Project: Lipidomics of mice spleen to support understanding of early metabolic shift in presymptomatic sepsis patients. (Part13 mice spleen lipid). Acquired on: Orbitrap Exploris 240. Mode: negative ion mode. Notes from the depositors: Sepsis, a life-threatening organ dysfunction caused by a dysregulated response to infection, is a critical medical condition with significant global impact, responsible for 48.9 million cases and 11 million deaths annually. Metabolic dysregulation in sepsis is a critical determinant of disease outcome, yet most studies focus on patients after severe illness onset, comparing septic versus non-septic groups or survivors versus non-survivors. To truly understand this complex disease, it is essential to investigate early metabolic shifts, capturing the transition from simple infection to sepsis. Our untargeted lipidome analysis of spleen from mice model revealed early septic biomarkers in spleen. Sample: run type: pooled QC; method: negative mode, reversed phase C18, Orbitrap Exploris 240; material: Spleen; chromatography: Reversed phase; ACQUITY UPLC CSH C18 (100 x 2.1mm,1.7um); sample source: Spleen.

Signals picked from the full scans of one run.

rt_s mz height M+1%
539 491.359 2.0e5 49
540 858.487 5.0e5 55
540 884.488 2.8e5 49
540 1050.416 2.0e5 57
540 836.495 2.0e5 62
540 868.442 2.5e5 38
540 806.474 2.2e5 -
540 922.578 2.0e5 58
541 920.457 6.8e5 49
541 998.081 3.7e5 59
541 780.471 3.2e5 -
541 820.479 3.1e5 47
541 843.583 2.1e5 43
542 788.581 1.2e6 -
542 934.205 2.2e5 -
543 1021.199 1.4e6 84
543 943.184 1.0e6 89
543 970.204 7.6e5 96
543 889.196 6.3e5 -
543 977.172 3.3e5 97
543 203.087 3.0e5 -
543 933.203 2.0e5 -
544 202.079 1.1e6 -
544 1006.124 8.7e5 79
544 823.153 3.1e5 34
544 935.203 2.3e5 56
545 879.594 1.1e6 44
545 789.584 5.5e5 24
545 1457.076 2.2e5 69
545 746.116 2.1e5 -
545 891.195 5.3e5 59
545 863.162 4.2e5 -
545 981.116 3.7e5 98
545 745.118 2.6e5 -
545 595.099 2.3e5 48
546 461.116 6.3e5 -
546 890.197 5.7e5 -
546 667.141 4.4e5 68
546 864.163 3.9e5 74
546 655.068 3.4e5 62
546 462.117 3.2e5 -
546 935.112 2.8e5 93
546 507.121 2.7e5 44
546 767.542 2.0e5 -
547 816.515 4.9e5 55
547 915.538 2.7e5 -
547 1456.074 2.3e5 -
547 955.121 1.7e6 -
547 752.523 6.5e5 56
547 801.126 6.2e5 70
547 1043.176 2.8e5 -
548 1071.167 5.7e5 97
548 878.486 3.7e5 51
549 766.539 4.1e5 -
549 836.518 3.3e5 -
549 790.539 3.0e5 -
549 956.120 1.1e6 47
549 768.532 8.8e5 53
549 830.522 4.3e5 48
549 1044.175 3.1e5 85
549 969.486 2.6e5 52
550 221.025 7.8e5 9
550 914.534 5.5e5 -
550 983.537 2.2e5 -
551 908.517 1.5e6 49
551 493.242 5.5e5 27
551 862.519 3.4e5 63
551 1482.091 3.4e5 99
551 892.540 2.5e5 51
551 1075.165 2.2e5 -
551 976.505 6.0e5 54
551 795.550 3.8e5 -
551 346.018 2.3e5 -
551 898.493 2.1e5 -
552 1038.476 3.1e5 -
552 1044.493 2.3e5 53
552 782.571 2.2e5 -
555 814.596 7.0e5 46
555 371.066 3.7e5 31
556 881.608 2.1e5 -
559 210.950 8.6e5 -
559 256.955 7.4e5 -
560 219.845 6.7e5 -
560 1040.122 5.9e5 91
560 221.842 4.5e5 -
560 239.949 3.7e5 -
560 225.897 3.7e5 -
560 231.932 3.4e5 -
560 1032.091 3.1e5 61
560 229.921 2.3e5 -
560 1030.093 2.3e5 72
560 802.559 2.1e5 -
560 261.892 1.9e5 -
561 217.866 2.2e5 -
561 299.002 3.9e5 -
565 725.532 4.1e5 29
565 877.214 3.9e5 78
565 1199.121 1.9e5 106
567 698.513 1.2e6 52
567 1091.122 1.9e5 45
567 724.528 9.2e5 -
567 1002.520 5.6e5 54
568 934.533 9.9e5 55
568 796.547 2.9e5 -
568 1064.492 2.6e5 -
568 995.075 2.5e5 -
568 995.502 1.9e5 64
569 794.547 7.2e5 -
569 940.549 4.7e5 55
569 821.565 3.6e5 -
569 856.537 3.3e5 45
569 888.536 2.4e5 83
570 990.165 1.5e6 84
570 1040.136 2.3e5 80
570 1004.217 2.3e5 -
570 1070.508 2.2e5 73
570 1011.195 1.9e5 -
571 933.214 6.0e5 74
571 745.115 3.0e5 -
571 996.187 2.6e5 -
571 975.261 2.2e5 84
572 889.251 3.1e5 81
572 1005.219 2.7e5 70
572 655.068 2.7e5 61
572 1030.114 2.6e5 95
572 995.188 2.0e5 -
572 983.135 1.5e6 63
573 1007.125 1.4e6 86
573 202.079 9.7e5 -
573 889.197 9.0e5 82
573 921.150 8.9e5 -
573 863.162 6.8e5 81
573 963.075 5.0e5 -
573 948.180 5.0e5 51
573 935.212 4.9e5 65
573 964.073 4.9e5 61
573 876.145 4.8e5 -
573 746.117 2.1e5 67
574 943.184 1.7e6 86
574 970.203 8.3e5 -
574 960.078 5.2e5 85
574 877.143 5.0e5 53
574 1001.091 2.7e5 40
574 203.087 2.5e5 -
574 732.104 2.5e5 32
575 1006.124 1.6e6 -
575 996.094 9.6e5 84
575 977.170 7.8e5 79
575 962.079 7.7e5 -
575 922.151 7.4e5 86
576 971.204 7.6e5 84
576 875.144 5.9e5 -
576 760.528 2.7e5 56
576 1011.122 2.0e5 -
577 750.543 1.4e6 45
577 801.126 6.3e5 -
577 1081.144 3.6e5 79
577 1080.143 3.1e5 -
577 1070.112 2.5e5 88
577 1048.013 2.4e5 58
577 827.628 2.3e5 61
578 774.544 7.6e5 57
578 595.100 5.4e5 51
578 1019.201 2.8e5 76
578 1017.202 2.3e5 98
578 981.226 6.0e5 90
578 1095.219 4.3e5 106
580 802.127 4.9e5 -
582 766.539 1.8e6 51
582 671.398 6.9e5 -
582 502.138 2.2e5 33
582 599.500 1.3e6 40
582 661.369 6.5e5 46
582 652.473 3.4e5 41
583 681.427 3.7e5 47
583 673.396 2.4e5 -
583 346.018 2.0e5 -
583 743.139 6.3e5 -
583 672.401 3.4e5 -
584 990.566 2.5e5 -
585 1085.128 1.7e6 109
585 1013.088 7.8e5 93
585 744.139 4.1e5 -
585 776.554 2.6e5 53
585 512.166 2.0e5 25
586 593.122 5.7e5 56
586 995.074 4.3e5 -
586 745.138 3.5e5 47
586 988.484 2.5e5 50
586 789.144 2.3e5 70
586 926.514 2.0e5 63
587 461.116 6.9e5 37
587 920.496 4.8e5 47
587 297.047 4.7e5 -
587 844.562 4.2e5 52
587 877.214 4.0e5 78
587 1050.150 2.5e5 96
587 967.181 2.3e5 87
587 922.578 1.1e6 56
587 858.526 7.4e5 61
587 984.549 6.0e5 59
587 507.121 3.2e5 32
587 1052.535 3.1e5 54
587 445.085 2.5e5 -
588 832.597 6.0e5 24
589 871.580 1.9e5 -
590 992.074 6.4e5 86
590 998.075 5.0e5 63
590 960.548 2.0e5 -
590 1066.072 2.0e5 68
591 1056.043 5.4e5 90
591 1060.040 2.5e5 -
591 1007.104 2.0e5 -
591 984.042 6.6e5 -
591 982.044 6.3e5 -
591 997.076 4.9e5 -
591 898.578 3.6e5 55
591 1043.120 2.0e5 72
592 963.119 1.0e6 81
592 977.152 6.7e5 74
592 1037.120 6.5e5 95
592 990.041 1.9e5 -
593 983.044 5.4e5 -
593 986.044 5.2e5 73
594 1048.011 7.8e5 78
594 1046.013 5.9e5 92
594 985.042 4.1e5 -
594 1037.980 2.3e5 64
594 816.555 2.3e5 -
594 1032.091 1.9e5 -
595 880.606 1.3e6 57
595 1071.166 1.2e6 98
595 1028.160 5.9e5 67
595 690.508 4.9e5 43
595 1089.163 2.4e5 90
595 1063.136 2.2e5 64
596 1139.154 3.8e5 101
597 947.178 2.3e5 80
597 968.103 3.5e5 55
599 221.842 5.1e5 -
599 793.554 4.6e5 -
599 207.837 4.3e5 -
599 215.868 3.5e5 -
599 736.528 3.1e5 46
599 205.840 4.3e5 -
599 255.822 1.9e5 -
600 341.049 2.6e5 14
600 261.892 2.4e5 -
601 219.845 7.3e5 -
604 1046.200 3.1e5 94
604 1019.181 7.8e5 94
604 1097.198 5.4e5 99
604 1082.119 4.1e5 107
605 1021.183 1.0e6 73
605 748.528 8.8e5 45
605 987.203 2.5e5 41
605 257.819 2.1e5 -
606 743.139 8.9e5 66
606 1048.200 2.7e5 -
607 983.205 7.9e5 93
607 1056.166 1.9e5 61
607 766.538 2.9e5 43
608 595.101 7.3e5 52
608 1053.167 3.7e5 94
608 945.183 1.9e5 77
608 1077.090 2.6e5 43
609 817.158 3.4e5 72
609 1094.057 3.3e5 61
609 1128.035 2.5e5 -
610 1072.094 9.3e5 -
610 1138.063 5.0e5 71
610 724.528 4.1e5 47
610 1136.065 3.7e5 102
610 1055.167 3.3e5 -
610 608.526 1.9e5 39
610 1007.165 1.3e6 87
610 803.105 1.3e6 72
610 1003.170 5.8e5 70
610 1030.191 4.6e5 75
610 1128.168 3.8e5 83
610 820.562 3.3e5 56
610 1127.167 3.3e5 -
610 1090.060 2.9e5 -
611 898.578 8.6e5 58
611 1079.188 6.7e5 78
611 1001.172 4.8e5 99
611 1092.058 4.8e5 77
611 960.549 4.7e5 58
611 1091.061 3.2e5 -
611 1028.536 3.1e5 48
611 772.594 2.4e5 49
611 921.150 2.2e5 81
611 1129.036 2.0e5 95
612 1012.209 3.1e5 98
612 966.565 2.4e5 54
612 784.510 1.9e5 -
613 1036.117 1.1e6 93
613 1102.087 1.1e6 75
613 1100.088 9.5e5 91
613 1074.093 9.4e5 71
613 1073.095 8.3e5 -
613 1110.123 4.4e5 97
613 231.931 2.9e5 -
614 857.610 3.9e5 36
615 249.978 8.5e5 -
615 235.926 6.3e5 -
615 239.949 4.9e5 -
615 352.853 4.4e5 -
615 1208.059 4.2e5 72
615 225.897 4.1e5 -
615 1206.060 3.0e5 111
615 217.866 2.9e5 -
615 229.921 2.5e5 -
615 1216.088 2.0e5 -
616 856.606 7.5e5 -
616 1061.138 2.4e5 105
617 954.122 6.2e5 93
617 1139.154 4.4e5 95
617 1063.136 3.1e5 69
617 935.111 2.8e5 -
617 957.121 1.9e5 41
618 1088.159 3.3e5 97
618 1187.135 3.2e5 89
618 953.121 6.3e5 -
618 1198.029 5.5e5 80
619 1196.031 3.8e5 92
619 956.121 3.2e5 -
619 1065.135 1.9e5 41
622 928.079 1.1e6 64
622 926.081 9.4e5 69
622 936.111 7.4e5 84
622 918.051 3.2e5 74
622 916.053 2.4e5 88
622 917.185 8.9e5 76
622 1006.123 6.0e5 83
622 988.044 4.8e5 71
622 737.531 3.6e5 -
622 986.046 3.6e5 79
622 924.078 2.9e5 69
622 440.889 2.3e5 -
623 996.089 5.2e5 74
623 977.162 3.5e5 89
623 922.080 2.6e5 -
623 923.080 2.4e5 -
624 903.152 3.9e5 85
624 943.184 2.9e5 73
624 1112.103 1.9e5 -
625 1129.112 3.2e5 -
625 1069.217 1.9e5 -
625 1102.116 1.9e5 -
626 1085.128 1.5e6 96
626 945.182 3.5e5 53
626 1103.116 2.2e5 -
626 736.528 6.6e5 -
626 762.565 4.1e5 -
626 970.198 3.3e5 70
626 463.113 2.9e5 -
627 1166.122 6.7e5 -
627 1101.212 6.1e5 34
627 1130.112 2.7e5 -
628 727.107 9.7e5 -
628 875.145 5.5e5 -
628 889.197 4.5e5 -
628 1174.151 3.7e5 -
628 1072.148 2.9e5 -
628 1069.144 2.8e5 -
628 1148.198 2.4e5 -
628 804.106 2.2e5 -
628 729.106 7.1e5 43
628 1164.123 5.1e5 -
628 507.121 4.8e5 52
628 877.139 4.6e5 -
628 789.144 4.1e5 80
628 1056.244 3.5e5 -
628 671.099 2.7e5 -
628 1193.155 2.1e5 -
628 1133.128 2.0e5 -
628 995.078 2.0e5 -
629 965.195 1.4e6 82
629 461.116 8.8e5 43
629 728.108 7.9e5 -
629 1139.239 6.2e5 -
629 1165.123 6.1e5 -
629 890.197 4.5e5 70
629 1079.171 4.0e5 -
629 886.483 3.1e5 -
629 789.612 2.8e5 65
629 1141.231 2.4e5 73
629 896.496 1.6e6 56
629 902.513 6.5e5 -
629 1012.201 4.3e5 98
629 1071.146 3.7e5 -
629 1145.198 3.5e5 98
629 912.205 3.4e5 -
629 1048.237 3.1e5 -
629 850.501 2.8e5 -
629 865.508 2.7e5 -
629 1131.121 2.6e5 -
629 1033.472 2.3e5 -
629 201.071 2.2e5 -
